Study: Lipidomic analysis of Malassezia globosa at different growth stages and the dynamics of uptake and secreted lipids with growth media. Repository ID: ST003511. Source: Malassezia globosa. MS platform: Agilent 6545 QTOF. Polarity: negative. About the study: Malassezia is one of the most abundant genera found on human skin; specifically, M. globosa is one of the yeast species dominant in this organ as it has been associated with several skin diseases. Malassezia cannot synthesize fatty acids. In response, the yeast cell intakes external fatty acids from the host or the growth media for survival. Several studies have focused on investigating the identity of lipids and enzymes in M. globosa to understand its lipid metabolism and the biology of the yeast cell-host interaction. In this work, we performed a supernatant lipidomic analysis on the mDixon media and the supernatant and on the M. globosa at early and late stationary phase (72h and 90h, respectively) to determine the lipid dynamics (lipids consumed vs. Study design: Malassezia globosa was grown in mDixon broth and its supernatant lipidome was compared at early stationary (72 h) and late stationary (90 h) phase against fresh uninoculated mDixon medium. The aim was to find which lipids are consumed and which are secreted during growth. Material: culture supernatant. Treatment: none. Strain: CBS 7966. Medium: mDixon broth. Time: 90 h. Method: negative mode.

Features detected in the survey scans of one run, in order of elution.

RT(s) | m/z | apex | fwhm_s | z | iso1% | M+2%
643 | 132.868 | 2.7e3 | 5 | - | - | -
643 | 234.027 | 1.8e3 | 1 | - | - | -
643 | 558.333 | 1.1e3 | 13 | - | - | -
644 | 107.025 | 1.2e3 | 3 | - | - | -
644 | 189.022 | 1.1e3 | 5 | - | - | -
645 | 206.015 | 1.2e3 | 12 | - | - | -
645 | 103.002 | 1.7e3 | 4 | - | - | -
645 | 249.021 | 2.0e3 | 3 | - | - | -
645 | 132.013 | 1.9e3 | 3 | - | - | -
645 | 176.020 | 1.4e3 | 5 | - | - | -
646 | 156.014 | 1.4e3 | 6 | - | - | -
647 | 160.010 | 1.0e3 | 5 | - | - | -
648 | 694.542 | 1.2e3 | 5 | - | - | -
649 | 255.235 | 1.0e3 | 2 | - | - | -
652 | 112.007 | 1.8e3 | 2 | - | - | -
652 | 239.060 | 2.0e3 | 5 | - | - | -
653 | 313.079 | 1.1e3 | 9 | - | - | -
653 | 946.207 | 1.1e3 | 3 | - | - | -
656 | 190.019 | 1.6e3 | 12 | - | - | -
656 | 165.041 | 1.0e3 | 9 | - | - | -
657 | 246.025 | 1.4e3 | 2 | - | - | -
657 | 207.009 | 1.1e3 | 3 | - | - | -
657 | 714.570 | 1.1e3 | 5 | 1 | 67 | -
659 | 125.899 | 1.7e3 | 5 | - | - | -
659 | 115.921 | 1.9e3 | 4 | - | - | -
660 | 116.928 | 1.0e3 | 3 | - | - | -
660 | 247.024 | 1.4e3 | 25 | - | - | -
660 | 231.014 | 1.3e3 | 3 | - | - | -
660 | 132.923 | 1.5e3 | 5 | - | - | -
660 | 128.999 | 1.1e3 | 4 | - | - | -
663 | 559.329 | 1.4e3 | 4 | - | - | -
663 | 161.004 | 1.2e3 | 11 | - | - | -
665 | 175.873 | 1.0e3 | 2 | - | - | -
666 | 172.830 | 1.7e3 | 2 | - | - | -
667 | 133.009 | 2.3e3 | 6 | - | - | -
668 | 489.315 | 1.5e3 | 43 | - | - | -
668 | 746.615 | 1.1e3 | 6 | - | - | -
669 | 218.928 | 1.5e3 | 3 | - | - | -
669 | 311.170 | 2.0e3 | 7 | - | - | -
669 | 156.014 | 1.5e3 | 5 | - | - | -
670 | 601.485 | 1.7e3 | 5 | 1 | 49 | -
670 | 206.015 | 1.3e3 | 6 | - | - | -
671 | 109.041 | 1.1e3 | 2 | - | - | -
672 | 182.988 | 1.3e3 | 5 | - | - | -
672 | 159.023 | 1.2e3 | 7 | - | - | -
675 | 230.014 | 1.2e3 | 2 | - | - | -
675 | 104.997 | 1.4e3 | 7 | - | - | -
675 | 163.004 | 1.0e3 | 4 | - | - | -
675 | 186.007 | 2.3e3 | 7 | - | - | -
677 | 593.126 | 1.1e3 | 6 | - | - | -
677 | 593.123 | 1.4e3 | 3 | 1 | 58 | 37
679 | 517.322 | 1.1e3 | 16 | - | - | -
681 | 230.014 | 1.0e3 | 10 | - | - | -
683 | 627.502 | 1.5e3 | 4 | - | - | -
683 | 628.504 | 1.1e3 | 2 | - | - | -
683 | 245.029 | 1.2e3 | 9 | - | - | -
684 | 136.862 | 1.2e3 | 5 | - | - | -
685 | 116.026 | 1.0e3 | 5 | - | - | -
685 | 513.328 | 1.0e3 | 12 | - | - | -
687 | 231.014 | 1.2e3 | 14 | - | - | -
687 | 246.065 | 1.1e3 | 5 | - | - | -
687 | 161.004 | 1.2e3 | 8 | - | - | -
689 | 339.326 | 1.1e3 | 3 | - | - | -
689 | 234.026 | 1.6e3 | 7 | - | - | -
689 | 293.179 | 1.4e3 | 8 | - | - | -
690 | 132.013 | 1.3e3 | 5 | - | - | -
690 | 530.321 | 1.7e3 | 79 | - | - | -
691 | 246.027 | 1.5e3 | 16 | - | - | -
692 | 219.028 | 1.4e3 | 4 | - | - | -
692 | 156.013 | 1.5e3 | 5 | - | - | -
693 | 132.923 | 1.6e3 | 5 | - | - | -
694 | 139.007 | 1.0e3 | 5 | - | - | -
694 | 247.025 | 1.3e3 | 24 | - | - | -
694 | 262.039 | 1.0e3 | 10 | - | - | -
694 | 159.022 | 9.9e2 | 7 | - | - | -
695 | 673.543 | 1.7e3 | 4 | 1 | 56 | -
697 | 149.004 | 1.5e3 | 3 | - | - | -
700 | 915.601 | 1.1e3 | 6 | - | - | -
700 | 160.010 | 1.2e3 | 18 | - | - | -
700 | 573.362 | 1.2e3 | 8 | - | - | -
700 | 218.032 | 1.6e3 | 6 | - | - | -
700 | 255.234 | 1.2e3 | 5 | - | - | -
701 | 189.023 | 1.2e3 | 3 | - | - | -
701 | 116.928 | 1.2e3 | 3 | - | - | -
701 | 415.322 | 1.0e3 | 10 | - | - | -
701 | 177.016 | 1.0e3 | 9 | - | - | -
702 | 417.323 | 1.9e3 | 8 | - | - | -
702 | 573.359 | 1.1e3 | 3 | - | - | -
702 | 589.356 | 1.2e3 | 6 | - | - | -
702 | 159.022 | 1.3e3 | 13 | - | - | -
703 | 544.352 | 2.1e3 | 6 | - | - | -
703 | 546.353 | 1.6e3 | 6 | - | - | -
703 | 461.312 | 1.2e3 | 11 | - | - | -
703 | 489.316 | 2.1e3 | 29 | - | - | -
705 | 200.059 | 1.0e3 | 3 | - | - | -
705 | 116.026 | 1.4e3 | 3 | - | - | -
705 | 125.899 | 1.3e3 | 8 | - | - | -
706 | 248.024 | 1.6e3 | 7 | - | - | -
706 | 102.005 | 1.1e3 | 5 | - | - | -
708 | 147.009 | 2.2e3 | 3 | - | - | -
708 | 206.015 | 1.2e3 | 3 | - | - | -
709 | 105.017 | 1.4e3 | 6 | - | - | -
709 | 231.013 | 1.0e3 | 7 | - | - | -
710 | 529.322 | 1.0e3 | 9 | - | - | -
712 | 746.612 | 1.4e3 | 10 | - | - | -
712 | 148.007 | 1.2e3 | 2 | - | - | -
712 | 116.026 | 1.3e3 | 2 | - | - | -
713 | 930.213 | 2.0e3 | 5 | - | - | -
713 | 104.021 | 1.1e3 | 3 | - | - | -
713 | 709.649 | 1.6e3 | 8 | 1 | 53 | -
713 | 861.220 | 1.6e3 | 4 | 1 | 60 | 44
714 | 959.223 | 1.9e3 | 5 | 1 | 69 | 73
714 | 207.012 | 1.2e3 | 8 | - | - | -
715 | 934.210 | 1.4e3 | 6 | - | - | -
715 | 886.222 | 1.6e3 | 6 | 1 | 82 | -
716 | 670.543 | 1.4e3 | 6 | 1 | 53 | -
716 | 104.997 | 1.4e3 | 2 | - | - | -
717 | 885.221 | 2.1e3 | 7 | - | - | -
718 | 220.028 | 1.0e3 | 15 | - | - | -
718 | 339.329 | 1.0e3 | 2 | - | - | -
718 | 176.020 | 1.0e3 | 16 | - | - | -
718 | 696.560 | 1.2e3 | 5 | - | - | -
719 | 109.041 | 1.0e3 | 2 | - | - | -
719 | 133.010 | 2.3e3 | 5 | - | - | -
719 | 235.024 | 1.1e3 | 2 | - | - | -
721 | 192.015 | 1.0e3 | 3 | - | - | -
722 | 579.502 | 2.5e3 | 5 | 1 | 54 | -
723 | 159.021 | 1.0e3 | 3 | - | - | -
726 | 173.011 | 1.0e3 | 3 | - | - | -
726 | 459.315 | 9.9e2 | 5 | - | - | -
727 | 165.041 | 1.3e3 | 5 | - | - | -
727 | 513.329 | 1.2e3 | 10 | - | - | -
727 | 517.322 | 1.2e3 | 16 | - | - | -
728 | 313.079 | 1.4e3 | 4 | - | - | -
728 | 239.060 | 1.4e3 | 7 | - | - | -
729 | 1019.226 | 1.0e3 | 6 | 1 | 96 | -
731 | 248.024 | 1.5e3 | 19 | - | - | -
731 | 104.001 | 1.3e3 | 2 | - | - | -
731 | 160.008 | 1.3e3 | 3 | - | - | -
732 | 473.312 | 1.0e3 | 15 | - | - | -
732 | 132.013 | 1.5e3 | 8 | - | - | -
732 | 231.012 | 1.0e3 | 7 | - | - | -
732 | 115.921 | 2.1e3 | 5 | - | - | -
732 | 206.014 | 1.3e3 | 4 | - | - | -
732 | 109.041 | 1.0e3 | 3 | - | - | -
733 | 558.333 | 1.3e3 | 2 | - | - | -
734 | 103.002 | 1.9e3 | 2 | - | - | -
734 | 201.056 | 1.3e3 | 2 | - | - | -
735 | 132.923 | 1.6e3 | 3 | - | - | -
735 | 159.022 | 1.0e3 | 6 | - | - | -
735 | 217.035 | 1.0e3 | 4 | - | - | -
736 | 218.928 | 1.7e3 | 3 | - | - | -
737 | 489.316 | 2.3e3 | 32 | - | - | -
738 | 116.026 | 1.1e3 | 5 | - | - | -
739 | 460.315 | 1.1e3 | 14 | - | - | -
739 | 247.062 | 1.2e3 | 1 | - | - | -
740 | 248.025 | 1.7e3 | 11 | - | - | -
740 | 177.016 | 1.5e3 | 3 | - | - | -
741 | 580.505 | 1.6e3 | 5 | - | - | -
744 | 841.196 | 1.2e3 | 6 | 1 | 62 | 59
744 | 160.008 | 1.0e3 | 4 | - | - | -
745 | 206.015 | 1.5e3 | 5 | - | - | -
745 | 176.020 | 1.1e3 | 4 | - | - | -
746 | 139.007 | 1.2e3 | 3 | - | - | -
747 | 231.013 | 1.5e3 | 13 | - | - | -
750 | 207.010 | 1.2e3 | 10 | - | - | -
752 | 149.004 | 1.3e3 | 13 | - | - | -
752 | 471.381 | 1.0e3 | 2 | - | - | -
754 | 112.007 | 1.6e3 | 4 | - | - | -
754 | 217.035 | 1.0e3 | 8 | - | - | -
754 | 128.999 | 1.6e3 | 4 | - | - | -
754 | 451.294 | 1.3e3 | 5 | - | - | -
755 | 230.015 | 1.2e3 | 4 | - | - | -
755 | 159.022 | 1.1e3 | 10 | - | - | -
755 | 186.956 | 1.0e3 | 3 | - | - | -
758 | 529.321 | 1.1e3 | 2 | - | - | -
759 | 129.002 | 1.2e3 | 3 | - | - | -
759 | 275.020 | 1.1e3 | 3 | - | - | -
760 | 293.179 | 1.3e3 | 19 | - | - | -
760 | 245.029 | 1.2e3 | 3 | - | - | -
764 | 559.330 | 1.4e3 | 7 | - | - | -
765 | 697.504 | 1.7e3 | 4 | - | - | -
765 | 219.049 | 1.1e3 | 3 | - | - | -
765 | 189.023 | 1.1e3 | 6 | - | - | -
765 | 673.525 | 1.1e3 | 6 | 1 | 68 | 35
765 | 632.527 | 1.0e3 | 6 | - | - | -
765 | 701.537 | 1.5e3 | 5 | - | - | -
766 | 105.017 | 1.4e3 | 6 | - | - | -
768 | 182.989 | 1.5e3 | 2 | - | - | -
770 | 247.024 | 1.4e3 | 8 | - | - | -
771 | 134.865 | 2.2e3 | 3 | - | - | -
771 | 128.999 | 1.2e3 | 11 | - | - | -
772 | 146.012 | 1.7e3 | 6 | - | - | -
773 | 132.013 | 1.8e3 | 4 | - | - | -
774 | 231.011 | 1.3e3 | 7 | - | - | -
774 | 177.003 | 1.2e3 | 5 | - | - | -
776 | 657.539 | 2.3e3 | 4 | - | - | -
776 | 116.026 | 1.1e3 | 8 | - | - | -
776 | 517.323 | 1.1e3 | 22 | - | - | -
777 | 156.014 | 1.8e3 | 8 | - | - | -
